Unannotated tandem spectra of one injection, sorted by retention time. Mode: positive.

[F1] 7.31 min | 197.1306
{"mz_values": [197.1274, 180.0743, 170.1344, 169.1347, 153.0753, 123.0511, 98.0579, 80.9521], "intensity_values": [1000, 54, 43, 176, 61, 112, 113, 91]}

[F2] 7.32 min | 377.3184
{"mz_values": [377.3170, 360.3276, 360.3036, 359.3502, 359.2967, 253.1390, 249.1891, 245.0749, 233.2048, 194.9458], "intensity_values": [1000, 127, 96, 46, 177, 149, 155, 127, 130, 115]}

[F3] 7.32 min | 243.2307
{"mz_values": [216.0044, 169.1358, 132.1122, 115.0787, 103.0771, 89.0594], "intensity_values": [614, 843, 795, 1000, 783, 723]}

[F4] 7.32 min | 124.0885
{"mz_values": [124.0878, 97.0768], "intensity_values": [1000, 162]}

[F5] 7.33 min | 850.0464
{"mz_values": [809.9999, 808.9876, 808.0049, 807.9460, 807.9096, 675.9686, 563.9701, 563.9434, 461.9990, 411.9302], "intensity_values": [136, 252, 1000, 240, 134, 240, 172, 127, 152, 163]}

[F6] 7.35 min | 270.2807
{"mz_values": [270.2828, 266.0415, 254.2495, 237.2227, 214.0022, 210.1581, 126.9753, 126.1213, 123.0858, 112.1083], "intensity_values": [1000, 88, 72, 68, 99, 71, 69, 66, 103, 96]}

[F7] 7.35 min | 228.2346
{"mz_values": [221.7892, 186.9714, 181.0928, 96.0896], "intensity_values": [792, 429, 649, 1000]}

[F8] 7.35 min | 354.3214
{"mz_values": [333.3162, 331.3126, 313.2870, 237.0979, 226.2128, 167.1238, 142.9552, 124.0875, 89.0709, 75.0286], "intensity_values": [209, 1000, 226, 260, 268, 209, 213, 247, 260, 268]}

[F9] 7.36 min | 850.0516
{"mz_values": [850.0499, 808.9931, 807.9918, 675.9882, 635.9634, 452.9316, 366.7258, 328.9350, 299.9188, 227.9265], "intensity_values": [562, 257, 1000, 150, 184, 130, 127, 124, 130, 142]}

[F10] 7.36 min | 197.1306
{"mz_values": [197.1296, 172.9733], "intensity_values": [1000, 108]}

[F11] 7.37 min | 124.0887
{"mz_values": [124.0910, 98.9538], "intensity_values": [1000, 139]}

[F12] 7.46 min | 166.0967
{"mz_values": [161.9971, 149.0596, 124.0891, 120.0844, 109.1088], "intensity_values": [810, 638, 1000, 327, 879]}

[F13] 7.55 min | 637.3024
{"mz_values": [637.3097, 581.2335, 564.3379, 526.1765, 525.1530, 449.0884, 345.7816, 339.0144, 338.0101, 116.0753], "intensity_values": [1000, 268, 237, 428, 259, 214, 339, 250, 219, 290]}

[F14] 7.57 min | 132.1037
{"mz_values": [132.1009, 86.0969], "intensity_values": [1000, 281]}

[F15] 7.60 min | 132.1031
{"mz_values": [132.1040, 121.9679, 86.0962], "intensity_values": [1000, 108, 391]}

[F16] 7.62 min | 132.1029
{"mz_values": [132.1053, 86.0976], "intensity_values": [1000, 372]}

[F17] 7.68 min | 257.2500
{"mz_values": [257.2518, 239.1331, 233.8856, 198.8552, 178.1662, 167.1386, 145.1236, 135.1178, 98.1039, 89.0606], "intensity_values": [1000, 165, 171, 159, 206, 162, 136, 171, 232, 197]}

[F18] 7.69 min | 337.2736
{"mz_values": [337.2732, 319.2855, 313.2071, 296.9809, 239.1137, 206.0861, 205.1985, 181.1624, 138.8989, 125.1268], "intensity_values": [1000, 285, 255, 205, 225, 240, 220, 265, 285, 220]}

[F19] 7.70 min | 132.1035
{"mz_values": [132.1053, 86.0980, 86.0815], "intensity_values": [1000, 354, 163]}

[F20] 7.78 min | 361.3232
{"mz_values": [361.3261, 347.2860, 342.3106, 341.2771, 283.1604, 273.0847, 267.2523, 267.2191, 249.2157, 180.9046], "intensity_values": [1000, 70, 106, 159, 84, 92, 155, 69, 72, 94]}

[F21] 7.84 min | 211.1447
{"mz_values": [211.1471, 183.1497, 167.1446, 149.0571, 138.1279, 98.0568], "intensity_values": [1000, 112, 71, 70, 77, 115]}

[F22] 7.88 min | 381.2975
{"mz_values": [379.3191, 379.2272, 379.1545, 347.2824, 323.1495, 293.1523, 274.2435, 220.2809, 196.8762], "intensity_values": [662, 523, 877, 677, 400, 323, 416, 939, 1000]}

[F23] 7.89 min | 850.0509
{"mz_values": [809.0366, 808.0060, 675.9596, 675.9012, 489.2143, 433.0111, 421.1908, 403.2439, 402.7622, 277.9314], "intensity_values": [162, 1000, 112, 174, 90, 104, 148, 106, 140, 96]}

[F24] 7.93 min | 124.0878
{"mz_values": [124.0888, 124.0393, 123.9647, 123.0935], "intensity_values": [1000, 212, 60, 300]}

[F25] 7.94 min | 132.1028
{"mz_values": [132.1048, 99.5145, 86.0938], "intensity_values": [1000, 182, 554]}

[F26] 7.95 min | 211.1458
{"mz_values": [211.1481, 183.1485], "intensity_values": [1000, 110]}

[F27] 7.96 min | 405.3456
{"mz_values": [405.3496, 387.3392, 379.3493, 363.8600, 359.2650, 347.2228, 324.8011, 310.3148, 223.0679, 195.1282], "intensity_values": [1000, 216, 37, 72, 50, 58, 59, 42, 45, 44]}

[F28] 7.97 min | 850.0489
{"mz_values": [850.0510, 807.9957, 807.8548, 695.9927, 675.9902, 499.7704, 415.3235, 323.0044, 225.0085, 215.1434], "intensity_values": [516, 1000, 152, 235, 255, 191, 173, 194, 173, 155]}

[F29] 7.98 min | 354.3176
{"mz_values": [354.3148, 349.3109, 332.3146, 331.3003, 331.2110, 313.2854, 163.1142, 149.1037, 107.0562, 99.0654], "intensity_values": [1000, 245, 237, 841, 212, 294, 273, 245, 261, 310]}

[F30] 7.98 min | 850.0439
{"mz_values": [809.0072, 807.9997, 807.9180, 675.9769, 655.9929, 504.2016, 309.0786, 273.0510, 269.1651, 239.0885], "intensity_values": [417, 1000, 328, 131, 171, 129, 127, 134, 149, 203]}

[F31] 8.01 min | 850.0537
{"mz_values": [850.0604, 808.9973, 807.9974, 676.0010, 452.9460, 354.7507, 227.9385, 212.9021, 194.9574, 190.9039], "intensity_values": [391, 114, 1000, 289, 152, 128, 116, 147, 159, 175]}

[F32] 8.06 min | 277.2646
{"mz_values": [277.2681, 242.8468, 221.1051, 149.0204, 127.1099, 123.0948, 80.9488], "intensity_values": [1000, 83, 47, 76, 29, 83, 72]}

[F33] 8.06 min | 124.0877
{"mz_values": [124.0881, 105.9544], "intensity_values": [1000, 59]}

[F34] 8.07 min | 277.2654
{"mz_values": [277.2619, 222.1188, 123.0942], "intensity_values": [1000, 194, 138]}

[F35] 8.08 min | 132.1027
{"mz_values": [132.1058, 86.0910], "intensity_values": [1000, 270]}

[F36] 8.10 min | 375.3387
{"mz_values": [375.3393, 373.3232, 305.8081, 180.9168, 154.9732, 120.9996], "intensity_values": [1000, 76, 55, 84, 143, 111]}

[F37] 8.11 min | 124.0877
{"mz_values": [124.0887, 124.0569, 124.0374, 123.0893], "intensity_values": [1000, 138, 101, 22]}

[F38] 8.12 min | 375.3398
{"mz_values": [375.3428, 359.3182, 320.7503, 217.0897], "intensity_values": [1000, 127, 83, 120]}

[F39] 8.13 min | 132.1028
{"mz_values": [132.1037, 121.9700, 86.0968], "intensity_values": [1000, 52, 145]}

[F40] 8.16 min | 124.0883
{"mz_values": [124.0887, 124.0652, 124.0199, 123.9420, 123.1073, 123.0760], "intensity_values": [1000, 174, 157, 93, 37, 147]}

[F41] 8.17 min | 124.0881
{"mz_values": [124.0872, 124.0683, 124.0428, 123.0854, 123.0428], "intensity_values": [1000, 178, 63, 111, 70]}

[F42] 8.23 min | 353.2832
{"mz_values": [353.2827, 351.2190, 349.3221, 331.3001, 326.3206, 249.1245, 233.2945, 222.0459, 153.0514, 111.1242], "intensity_values": [1000, 87, 120, 207, 96, 120, 85, 85, 89, 113]}

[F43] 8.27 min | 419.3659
{"mz_values": [419.3621, 417.3547, 402.3636, 401.3637, 381.1761, 373.3660, 287.0517, 251.1211, 80.9492], "intensity_values": [1000, 272, 217, 419, 107, 306, 110, 105, 152]}

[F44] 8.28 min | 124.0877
{"mz_values": [124.0873, 124.0404, 123.9625, 123.0954], "intensity_values": [1000, 47, 40, 96]}

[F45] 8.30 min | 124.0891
{"mz_values": [124.1434, 124.0886, 124.0379, 123.9686], "intensity_values": [49, 1000, 198, 74]}

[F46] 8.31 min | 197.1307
{"mz_values": [197.1317, 124.1078, 95.0886], "intensity_values": [1000, 204, 152]}

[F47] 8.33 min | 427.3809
{"mz_values": [427.3849, 425.3098, 403.7482, 373.3369, 351.0276, 241.2136, 181.0993, 167.1447, 154.9798, 137.0963], "intensity_values": [1000, 232, 178, 183, 195, 195, 220, 187, 407, 311]}

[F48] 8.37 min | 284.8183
{"mz_values": [281.9009, 238.1891, 204.8690, 184.1982, 97.0637], "intensity_values": [872, 1000, 961, 218, 743]}

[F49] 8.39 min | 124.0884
{"mz_values": [124.0886, 95.8857], "intensity_values": [1000, 50]}

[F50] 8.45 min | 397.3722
{"mz_values": [339.3507, 338.3470, 297.2758, 283.2587, 281.8446, 211.1448, 209.1974, 202.0891, 107.0579, 97.1036], "intensity_values": [183, 1000, 143, 192, 152, 198, 143, 140, 186, 338]}

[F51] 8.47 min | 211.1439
{"mz_values": [211.1467, 194.0960, 183.1441, 166.1061, 98.0637, 86.0975], "intensity_values": [1000, 141, 87, 135, 153, 213]}

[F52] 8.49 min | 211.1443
{"mz_values": [211.1475, 193.1635, 182.0990, 166.1206, 105.0314, 100.0780], "intensity_values": [1000, 87, 58, 28, 66, 86]}

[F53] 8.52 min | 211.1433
{"mz_values": [211.1471, 183.1436, 114.0906, 98.0611, 86.0940], "intensity_values": [1000, 298, 252, 326, 326]}

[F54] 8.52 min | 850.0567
{"mz_values": [808.9983, 807.9948, 807.9517, 705.1246, 675.9795, 500.9922, 319.8464, 279.9243, 278.9630, 248.9232], "intensity_values": [158, 1000, 584, 124, 227, 151, 135, 118, 153, 169]}

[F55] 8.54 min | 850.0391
{"mz_values": [809.9821, 809.0369, 807.9995, 675.9857, 543.9770, 543.8810, 523.9869, 356.0693, 319.9419, 317.9327], "intensity_values": [108, 91, 1000, 203, 102, 113, 87, 87, 86, 88]}

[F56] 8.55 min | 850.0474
{"mz_values": [850.0375, 809.0225, 808.0058, 675.9891, 463.3802, 369.1547, 353.2727, 337.9574, 328.9542, 322.8410], "intensity_values": [224, 143, 1000, 140, 99, 98, 80, 214, 96, 77]}

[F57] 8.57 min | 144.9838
{"mz_values": [144.9805, 132.1468, 131.9605, 121.9667, 121.9438, 103.9598], "intensity_values": [697, 59, 178, 1000, 127, 183]}

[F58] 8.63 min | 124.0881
{"mz_values": [124.0879, 84.6710], "intensity_values": [1000, 51]}

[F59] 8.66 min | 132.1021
{"mz_values": [132.1044, 121.9682, 118.9715, 86.0954], "intensity_values": [1000, 203, 41, 759]}

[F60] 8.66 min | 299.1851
{"mz_values": [283.0802, 279.1489, 218.0553, 181.0909], "intensity_values": [594, 1000, 797, 594]}

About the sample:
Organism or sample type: Staphylococcus capitis
MS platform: maXis
Preparation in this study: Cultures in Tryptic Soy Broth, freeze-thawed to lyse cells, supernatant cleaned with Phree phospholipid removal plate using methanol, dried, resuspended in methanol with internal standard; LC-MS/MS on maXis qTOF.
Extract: methanol
Material: bacterial culture supernatant extract
Setting: healthy human skin isolate
Medium: Tryptic Soy Broth
Dataset: Staphylococcus healthy skin isolates
